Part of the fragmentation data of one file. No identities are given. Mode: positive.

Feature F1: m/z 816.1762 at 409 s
99.082 (int. 166)
101.006 (int. 93)
102.068 (int. 233)
102.073 (int. 196)
113.097 (int. 304)
115.079 (int. 161)
124.082 (int. 467)
124.086 (int. 203)
129.094 (int. 339)
131.073 (int. 118)
133.085 (int. 251)
133.087 (int. 999)
133.089 (int. 602)
146.101 (int. 95)
177.113 (int. 110)
205.143 (int. 135)
366.745 (int. 264)
423.273 (int. 206)
431.958 (int. 274)
469.975 (int. 244)
513.336 (int. 141)
540.026 (int. 238)
662.088 (int. 166)
692.079 (int. 279)
789.981 (int. 191)
816.178 (int. 213)
816.183 (int. 299)
816.187 (int. 168)

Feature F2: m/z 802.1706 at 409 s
95.051 (int. 158)
99.082 (int. 271)
102.069 (int. 384)
102.071 (int. 154)
103.079 (int. 162)
109.076 (int. 216)
116.084 (int. 176)
124.082 (int. 250)
127.077 (int. 145)
129.094 (int. 302)
131.075 (int. 181)
131.091 (int. 285)
133.087 (int. 999)
133.089 (int. 840)
168.109 (int. 183)
177.113 (int. 162)
177.115 (int. 339)
279.183 (int. 175)
302.704 (int. 172)
374.741 (int. 151)
442.290 (int. 197)
795.169 (int. 227)
799.872 (int. 225)
800.181 (int. 184)
800.185 (int. 325)
800.194 (int. 403)
800.520 (int. 213)
802.171 (int. 392)

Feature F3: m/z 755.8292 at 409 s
109.078 (int. 354)
109.080 (int. 183)
113.065 (int. 144)
117.095 (int. 142)
124.082 (int. 232)
129.094 (int. 193)
131.073 (int. 230)
131.075 (int. 155)
131.089 (int. 189)
133.085 (int. 541)
133.089 (int. 999)
133.094 (int. 204)
145.088 (int. 245)
147.100 (int. 178)
175.102 (int. 163)
278.695 (int. 144)
311.195 (int. 176)
343.235 (int. 185)
483.305 (int. 153)
513.845 (int. 189)
521.658 (int. 266)
528.669 (int. 174)
597.055 (int. 198)
598.732 (int. 174)
750.495 (int. 165)
750.824 (int. 213)
755.830 (int. 198)
755.834 (int. 249)

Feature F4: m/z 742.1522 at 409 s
99.082 (int. 162)
102.069 (int. 194)
102.071 (int. 164)
103.076 (int. 277)
109.076 (int. 359)
117.091 (int. 225)
117.095 (int. 149)
124.079 (int. 253)
124.082 (int. 305)
130.098 (int. 160)
131.107 (int. 162)
133.087 (int. 383)
133.089 (int. 999)
133.091 (int. 230)
147.105 (int. 187)
153.107 (int. 167)
177.115 (int. 212)
221.142 (int. 172)
334.217 (int. 158)
339.891 (int. 180)
348.230 (int. 201)
358.912 (int. 151)
397.247 (int. 185)
401.767 (int. 181)
425.271 (int. 156)
442.290 (int. 167)
733.681 (int. 164)
742.150 (int. 156)

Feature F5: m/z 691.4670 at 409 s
109.073 (int. 231)
109.076 (int. 212)
109.080 (int. 230)
116.083 (int. 210)
129.092 (int. 653)
131.091 (int. 237)
133.089 (int. 277)
177.119 (int. 192)
205.148 (int. 285)
224.819 (int. 208)
235.164 (int. 174)
283.863 (int. 228)
331.970 (int. 265)
380.236 (int. 237)
383.262 (int. 208)
644.743 (int. 178)
669.734 (int. 247)
682.959 (int. 253)
682.968 (int. 293)
684.079 (int. 198)
684.467 (int. 196)
688.446 (int. 208)
688.699 (int. 447)
689.429 (int. 174)
689.774 (int. 178)
691.468 (int. 463)
691.472 (int. 795)
691.477 (int. 999)

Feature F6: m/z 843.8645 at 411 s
101.063 (int. 257)
107.071 (int. 232)
113.072 (int. 208)
115.077 (int. 359)
116.088 (int. 330)
117.095 (int. 453)
124.084 (int. 424)
128.081 (int. 143)
129.099 (int. 412)
130.096 (int. 363)
131.069 (int. 465)
133.087 (int. 999)
133.089 (int. 787)
134.951 (int. 220)
147.925 (int. 253)
173.098 (int. 318)
173.119 (int. 224)
174.122 (int. 342)
396.240 (int. 236)
421.743 (int. 355)
464.809 (int. 208)
470.307 (int. 477)
572.364 (int. 310)
604.080 (int. 400)
691.215 (int. 285)
782.170 (int. 440)
827.276 (int. 122)
841.518 (int. 420)

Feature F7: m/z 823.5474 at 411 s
102.069 (int. 273)
103.076 (int. 252)
103.084 (int. 216)
105.057 (int. 519)
109.076 (int. 279)
124.084 (int. 279)
129.092 (int. 270)
131.089 (int. 309)
133.085 (int. 363)
133.087 (int. 534)
133.089 (int. 999)
133.092 (int. 339)
133.102 (int. 240)
134.092 (int. 318)
138.097 (int. 267)
145.088 (int. 240)
173.119 (int. 255)
177.113 (int. 225)
345.743 (int. 309)
477.815 (int. 225)
477.818 (int. 219)
575.389 (int. 240)
823.535 (int. 426)
823.540 (int. 288)
823.544 (int. 618)
823.549 (int. 633)
823.553 (int. 489)
823.558 (int. 699)

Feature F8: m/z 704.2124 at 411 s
102.068 (int. 999)
102.069 (int. 299)
102.071 (int. 194)
109.078 (int. 308)
118.075 (int. 215)
124.084 (int. 273)
129.094 (int. 259)
133.085 (int. 546)
133.087 (int. 406)
133.089 (int. 266)
133.091 (int. 206)
177.115 (int. 255)
177.140 (int. 210)
190.117 (int. 198)
286.697 (int. 315)
335.205 (int. 217)
369.896 (int. 220)
370.236 (int. 194)
411.015 (int. 192)
465.801 (int. 219)
478.281 (int. 238)
478.323 (int. 248)
530.604 (int. 198)
559.862 (int. 206)
592.627 (int. 224)
633.167 (int. 227)
657.104 (int. 222)
699.704 (int. 245)

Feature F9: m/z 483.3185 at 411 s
102.069 (int. 597)
133.085 (int. 533)
133.089 (int. 633)
133.091 (int. 857)
137.052 (int. 455)
146.095 (int. 999)
151.088 (int. 530)
158.094 (int. 370)
166.095 (int. 555)
167.121 (int. 530)
175.118 (int. 814)
180.107 (int. 366)
191.132 (int. 690)
193.118 (int. 448)
197.127 (int. 466)
197.129 (int. 405)
211.144 (int. 412)
240.160 (int. 522)
249.150 (int. 427)
269.162 (int. 412)
279.846 (int. 441)
282.164 (int. 562)
318.184 (int. 405)
318.965 (int. 373)
323.212 (int. 366)
358.248 (int. 373)
372.285 (int. 416)
435.259 (int. 597)

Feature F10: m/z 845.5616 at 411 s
101.060 (int. 380)
109.076 (int. 531)
109.078 (int. 456)
116.083 (int. 275)
117.088 (int. 285)
117.096 (int. 233)
124.080 (int. 260)
128.081 (int. 215)
131.071 (int. 300)
131.073 (int. 223)
131.084 (int. 238)
131.095 (int. 220)
132.093 (int. 243)
133.087 (int. 999)
133.089 (int. 826)
133.091 (int. 668)
147.103 (int. 268)
147.105 (int. 258)
153.103 (int. 298)
189.136 (int. 228)
474.318 (int. 245)
565.872 (int. 288)
838.056 (int. 330)
842.867 (int. 223)
845.557 (int. 305)
845.562 (int. 871)
845.566 (int. 441)
845.571 (int. 416)

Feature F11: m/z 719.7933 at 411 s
101.061 (int. 259)
102.069 (int. 480)
102.071 (int. 240)
109.076 (int. 232)
109.078 (int. 225)
124.082 (int. 264)
127.077 (int. 164)
129.090 (int. 182)
129.092 (int. 206)
129.094 (int. 334)
131.073 (int. 333)
131.091 (int. 260)
133.087 (int. 645)
133.089 (int. 661)
219.145 (int. 177)
256.163 (int. 168)
295.687 (int. 148)
334.225 (int. 166)
336.213 (int. 145)
354.231 (int. 147)
398.751 (int. 150)
536.349 (int. 159)
660.398 (int. 147)
717.476 (int. 475)
717.810 (int. 200)
718.115 (int. 293)
718.124 (int. 456)
718.132 (int. 999)

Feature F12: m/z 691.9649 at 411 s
101.058 (int. 411)
109.078 (int. 315)
117.057 (int. 322)
124.082 (int. 408)
131.089 (int. 256)
131.093 (int. 266)
133.087 (int. 999)
133.089 (int. 938)
143.110 (int. 325)
147.102 (int. 380)
177.117 (int. 261)
208.142 (int. 365)
272.188 (int. 264)
298.873 (int. 320)
330.724 (int. 287)
434.524 (int. 325)
507.339 (int. 233)
585.692 (int. 345)
608.906 (int. 345)
659.087 (int. 241)
682.959 (int. 451)
683.467 (int. 337)
689.770 (int. 284)
689.786 (int. 233)
691.963 (int. 497)
691.967 (int. 659)
691.971 (int. 248)
691.975 (int. 979)

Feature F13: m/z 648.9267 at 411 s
102.069 (int. 466)
102.071 (int. 999)
109.078 (int. 441)
113.062 (int. 455)
146.097 (int. 670)
177.113 (int. 385)
249.172 (int. 321)
274.851 (int. 396)
285.697 (int. 312)
313.852 (int. 368)
338.733 (int. 329)
340.880 (int. 391)
344.903 (int. 332)
356.211 (int. 312)
376.238 (int. 388)
394.757 (int. 338)
397.940 (int. 346)
398.757 (int. 329)
410.932 (int. 329)
414.264 (int. 416)
437.881 (int. 312)
454.291 (int. 371)
456.557 (int. 352)
523.088 (int. 312)
546.331 (int. 312)
618.894 (int. 388)
644.170 (int. 767)
644.202 (int. 315)

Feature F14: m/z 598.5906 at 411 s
102.068 (int. 631)
102.069 (int. 483)
109.076 (int. 304)
111.074 (int. 325)
116.086 (int. 256)
124.086 (int. 215)
131.091 (int. 460)
133.087 (int. 901)
133.089 (int. 999)
146.095 (int. 500)
177.113 (int. 322)
177.115 (int. 344)
177.117 (int. 190)
177.119 (int. 279)
191.127 (int. 311)
212.137 (int. 319)
221.140 (int. 285)
235.161 (int. 239)
280.187 (int. 233)
306.173 (int. 200)
314.202 (int. 209)
346.731 (int. 210)
354.742 (int. 198)
362.198 (int. 201)
369.054 (int. 201)
393.257 (int. 206)
394.995 (int. 192)
400.239 (int. 200)

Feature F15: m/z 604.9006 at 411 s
96.068 (int. 457)
102.069 (int. 971)
109.075 (int. 437)
124.080 (int. 534)
129.092 (int. 518)
133.087 (int. 790)
133.089 (int. 895)
138.101 (int. 433)
175.114 (int. 558)
186.110 (int. 501)
254.173 (int. 498)
316.708 (int. 481)
322.695 (int. 473)
328.223 (int. 554)
334.858 (int. 478)
335.229 (int. 461)
347.223 (int. 441)
382.746 (int. 999)
385.000 (int. 481)
387.012 (int. 582)
391.039 (int. 490)
392.246 (int. 457)
406.501 (int. 473)
412.249 (int. 534)
417.951 (int. 586)
421.496 (int. 445)
501.079 (int. 493)
595.874 (int. 505)

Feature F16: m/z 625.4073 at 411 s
102.065 (int. 947)
124.080 (int. 645)
133.087 (int. 999)
146.095 (int. 554)
177.115 (int. 788)
219.145 (int. 576)
227.137 (int. 588)
249.170 (int. 514)
283.184 (int. 537)
287.699 (int. 594)
294.200 (int. 531)
304.185 (int. 868)
306.189 (int. 662)
320.709 (int. 777)
323.701 (int. 713)
337.951 (int. 508)
347.959 (int. 611)
370.890 (int. 656)
380.986 (int. 514)
387.267 (int. 520)
465.283 (int. 525)
500.842 (int. 525)
518.303 (int. 520)
600.353 (int. 565)
617.421 (int. 537)
622.753 (int. 537)
623.368 (int. 514)
625.413 (int. 696)

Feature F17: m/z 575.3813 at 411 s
124.082 (int. 404)
133.087 (int. 319)
133.089 (int. 999)
215.135 (int. 283)
238.132 (int. 269)
248.160 (int. 262)
273.830 (int. 280)
293.699 (int. 278)
302.954 (int. 258)
303.199 (int. 271)
304.207 (int. 454)
304.210 (int. 255)
315.189 (int. 290)
318.875 (int. 260)
320.194 (int. 312)
329.731 (int. 258)
341.826 (int. 278)
354.989 (int. 269)
360.228 (int. 269)
372.715 (int. 299)
375.748 (int. 315)
397.761 (int. 292)
406.274 (int. 312)
409.031 (int. 285)
412.776 (int. 260)
446.277 (int. 294)
461.965 (int. 262)
516.844 (int. 258)

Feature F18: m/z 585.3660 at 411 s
100.039 (int. 540)
109.076 (int. 491)
124.086 (int. 628)
133.085 (int. 742)
133.087 (int. 955)
136.055 (int. 497)
146.063 (int. 535)
146.097 (int. 852)
177.058 (int. 475)
191.125 (int. 590)
207.866 (int. 710)
281.830 (int. 562)
293.694 (int. 595)
295.199 (int. 530)
315.680 (int. 884)
319.188 (int. 666)
322.054 (int. 999)
325.868 (int. 704)
333.708 (int. 644)
365.019 (int. 590)
391.936 (int. 513)
411.246 (int. 780)
454.500 (int. 639)
483.253 (int. 775)
484.313 (int. 513)
512.814 (int. 497)
548.846 (int. 475)
574.381 (int. 579)

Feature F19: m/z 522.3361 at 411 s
102.068 (int. 562)
109.076 (int. 648)
131.091 (int. 437)
133.089 (int. 999)
146.097 (int. 642)
153.103 (int. 532)
163.108 (int. 602)
168.109 (int. 432)
178.115 (int. 472)
180.107 (int. 728)
187.784 (int. 532)
205.807 (int. 467)
224.132 (int. 462)
236.161 (int. 552)
241.811 (int. 552)
244.814 (int. 698)
265.181 (int. 598)
294.865 (int. 417)
299.168 (int. 452)
307.177 (int. 412)
328.192 (int. 472)
330.173 (int. 638)
336.213 (int. 598)
350.227 (int. 578)
365.227 (int. 512)
433.240 (int. 452)
493.815 (int. 517)
494.307 (int. 557)

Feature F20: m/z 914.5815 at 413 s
101.061 (int. 449)
102.068 (int. 339)
102.069 (int. 722)
103.070 (int. 286)
103.078 (int. 257)
109.078 (int. 752)
117.095 (int. 273)
122.068 (int. 306)
124.080 (int. 296)
131.073 (int. 312)
133.087 (int. 778)
133.089 (int. 999)
146.097 (int. 270)
151.088 (int. 293)
177.117 (int. 407)
190.117 (int. 277)
221.140 (int. 283)
426.788 (int. 378)
557.341 (int. 293)
719.971 (int. 312)
902.904 (int. 371)
912.110 (int. 518)
912.115 (int. 267)
912.602 (int. 286)
912.612 (int. 335)
914.579 (int. 290)
914.584 (int. 504)
914.589 (int. 397)

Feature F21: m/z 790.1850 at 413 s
102.066 (int. 272)
102.068 (int. 448)
102.069 (int. 677)
109.076 (int. 556)
115.077 (int. 270)
117.093 (int. 203)
129.092 (int. 314)
129.094 (int. 492)
131.089 (int. 579)
131.091 (int. 635)
133.085 (int. 220)
133.087 (int. 999)
133.089 (int. 706)
134.090 (int. 382)
146.093 (int. 210)
146.095 (int. 191)
153.105 (int. 399)
177.113 (int. 340)
197.129 (int. 204)
242.165 (int. 249)
373.255 (int. 195)
393.267 (int. 222)
476.317 (int. 187)
568.714 (int. 220)
631.383 (int. 193)
790.177 (int. 374)
790.190 (int. 856)
790.194 (int. 627)

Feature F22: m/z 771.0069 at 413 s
99.082 (int. 261)
101.063 (int. 250)
102.068 (int. 430)
102.069 (int. 742)
103.076 (int. 489)
116.084 (int. 239)
131.091 (int. 261)
133.087 (int. 999)
133.091 (int. 264)
134.092 (int. 298)
177.117 (int. 287)
209.135 (int. 349)
266.186 (int. 257)
302.698 (int. 327)
344.730 (int. 334)
377.929 (int. 353)
395.259 (int. 250)
398.262 (int. 334)
403.229 (int. 268)
479.568 (int. 566)
491.819 (int. 250)
504.336 (int. 246)
530.003 (int. 272)
542.861 (int. 264)
580.388 (int. 275)
597.387 (int. 246)
638.922 (int. 253)
701.804 (int. 334)

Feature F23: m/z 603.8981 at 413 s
101.060 (int. 469)
102.068 (int. 973)
103.076 (int. 863)
103.078 (int. 386)
133.087 (int. 801)
133.089 (int. 831)
161.121 (int. 392)
177.115 (int. 999)
227.159 (int. 374)
235.159 (int. 362)
249.170 (int. 424)
261.154 (int. 362)
279.183 (int. 486)
284.190 (int. 380)
308.708 (int. 354)
324.219 (int. 345)
338.733 (int. 377)
364.747 (int. 383)
368.247 (int. 601)
372.002 (int. 360)
377.005 (int. 404)
381.137 (int. 386)
395.014 (int. 392)
400.245 (int. 345)
404.474 (int. 457)
411.265 (int. 354)
536.027 (int. 339)
546.032 (int. 377)

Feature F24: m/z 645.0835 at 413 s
101.061 (int. 149)
102.069 (int. 328)
109.078 (int. 235)
117.091 (int. 164)
124.082 (int. 243)
129.092 (int. 284)
129.096 (int. 169)
133.085 (int. 331)
133.087 (int. 722)
133.089 (int. 632)
146.095 (int. 176)
177.111 (int. 158)
191.129 (int. 214)
228.150 (int. 247)
287.699 (int. 192)
308.211 (int. 222)
329.223 (int. 204)
336.735 (int. 194)
338.730 (int. 160)
387.926 (int. 159)
637.429 (int. 199)
637.760 (int. 226)
638.096 (int. 200)
638.758 (int. 145)
639.074 (int. 169)
643.103 (int. 331)
643.436 (int. 999)
645.088 (int. 341)

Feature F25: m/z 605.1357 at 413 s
101.061 (int. 239)
102.068 (int. 396)
102.069 (int. 711)
102.071 (int. 216)
103.076 (int. 165)
103.078 (int. 344)
109.078 (int. 235)
113.062 (int. 150)
117.095 (int. 187)
124.080 (int. 146)
124.082 (int. 342)
124.084 (int. 398)
133.085 (int. 210)
133.087 (int. 999)
133.089 (int. 699)
133.091 (int. 450)
145.088 (int. 203)
147.103 (int. 149)
177.115 (int. 159)
177.117 (int. 162)
184.123 (int. 198)
233.154 (int. 166)
265.166 (int. 171)
294.702 (int. 177)
302.204 (int. 210)
316.213 (int. 162)
335.226 (int. 153)
429.263 (int. 155)

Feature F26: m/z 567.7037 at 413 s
101.061 (int. 252)
102.068 (int. 657)
102.069 (int. 754)
102.071 (int. 371)
103.078 (int. 223)
109.076 (int. 321)
109.078 (int. 219)
124.082 (int. 267)
124.086 (int. 237)
131.069 (int. 223)
131.071 (int. 210)
133.087 (int. 999)
133.089 (int. 844)
146.097 (int. 394)
147.103 (int. 239)
160.111 (int. 311)
168.109 (int. 270)
168.111 (int. 215)
168.113 (int. 216)
173.116 (int. 333)
175.122 (int. 289)
177.113 (int. 586)
177.115 (int. 636)
191.129 (int. 458)
228.148 (int. 246)
235.159 (int. 380)
257.173 (int. 228)
265.171 (int. 240)

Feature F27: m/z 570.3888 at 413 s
101.061 (int. 399)
102.061 (int. 408)
102.069 (int. 676)
103.078 (int. 746)
124.086 (int. 577)
129.094 (int. 379)
131.091 (int. 609)
133.085 (int. 495)
133.087 (int. 999)
133.092 (int. 320)
176.126 (int. 291)
182.126 (int. 746)
191.134 (int. 341)
244.843 (int. 367)
249.177 (int. 393)
286.184 (int. 312)
298.870 (int. 312)
299.871 (int. 320)
307.712 (int. 291)
335.831 (int. 367)
353.250 (int. 315)
368.259 (int. 335)
388.262 (int. 320)
395.938 (int. 344)
452.296 (int. 282)
452.524 (int. 291)
470.801 (int. 323)
484.665 (int. 288)

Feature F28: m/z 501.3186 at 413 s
103.079 (int. 210)
109.078 (int. 292)
124.082 (int. 761)
124.086 (int. 212)
131.089 (int. 214)
133.087 (int. 999)
133.089 (int. 402)
134.090 (int. 416)
146.095 (int. 306)
147.103 (int. 373)
153.107 (int. 216)
162.123 (int. 216)
168.109 (int. 322)
168.111 (int. 186)
175.099 (int. 220)
175.120 (int. 237)
177.111 (int. 228)
177.117 (int. 379)
191.132 (int. 188)
197.129 (int. 271)
197.131 (int. 389)
213.144 (int. 226)
220.813 (int. 277)
221.142 (int. 177)
234.152 (int. 196)
235.156 (int. 263)
253.159 (int. 202)
285.195 (int. 202)

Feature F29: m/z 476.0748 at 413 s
101.942 (int. 282)
102.068 (int. 326)
109.080 (int. 434)
124.080 (int. 299)
131.075 (int. 331)
133.087 (int. 999)
171.101 (int. 315)
173.100 (int. 353)
177.115 (int. 451)
177.119 (int. 342)
191.132 (int. 369)
202.794 (int. 472)
219.142 (int. 494)
221.140 (int. 396)
235.156 (int. 690)
250.168 (int. 619)
252.144 (int. 494)
275.192 (int. 576)
293.204 (int. 494)
380.298 (int. 282)
387.721 (int. 380)
394.857 (int. 315)
395.231 (int. 293)
399.812 (int. 288)
400.830 (int. 391)
405.214 (int. 320)
411.255 (int. 489)
446.260 (int. 386)

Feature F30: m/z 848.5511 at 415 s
99.087 (int. 127)
101.061 (int. 144)
102.069 (int. 393)
102.071 (int. 118)
103.078 (int. 212)
105.078 (int. 135)
109.076 (int. 223)
109.078 (int. 132)
124.082 (int. 350)
129.090 (int. 171)
129.092 (int. 191)
129.094 (int. 195)
131.084 (int. 205)
131.089 (int. 151)
132.077 (int. 138)
132.092 (int. 130)
133.085 (int. 299)
133.087 (int. 999)
133.089 (int. 201)
133.091 (int. 448)
153.105 (int. 174)
191.134 (int. 164)
249.170 (int. 155)
358.233 (int. 165)
642.458 (int. 186)
848.547 (int. 265)
848.556 (int. 140)
848.560 (int. 255)

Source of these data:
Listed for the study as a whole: Penicillium atramentosum, Vibrio cholerae O1 biovar El Tor
Acquired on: timsTOF fleX
Preparation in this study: LC-TIMS-MS/MS and MALDI-TIMS-qTOF imaging on a timsTOF fleX; samples at 1 mg/mL in methanol.
Method: timsTOF fleX
Dataset: TIMSCONVERT Raw Data LC-TIMS-MS/MS MALDI-TIMS-qTOF-DD MAALDI-TIMS-qTOF-IMS
Tags: timsconvert, penicillium, vibrio cholerae
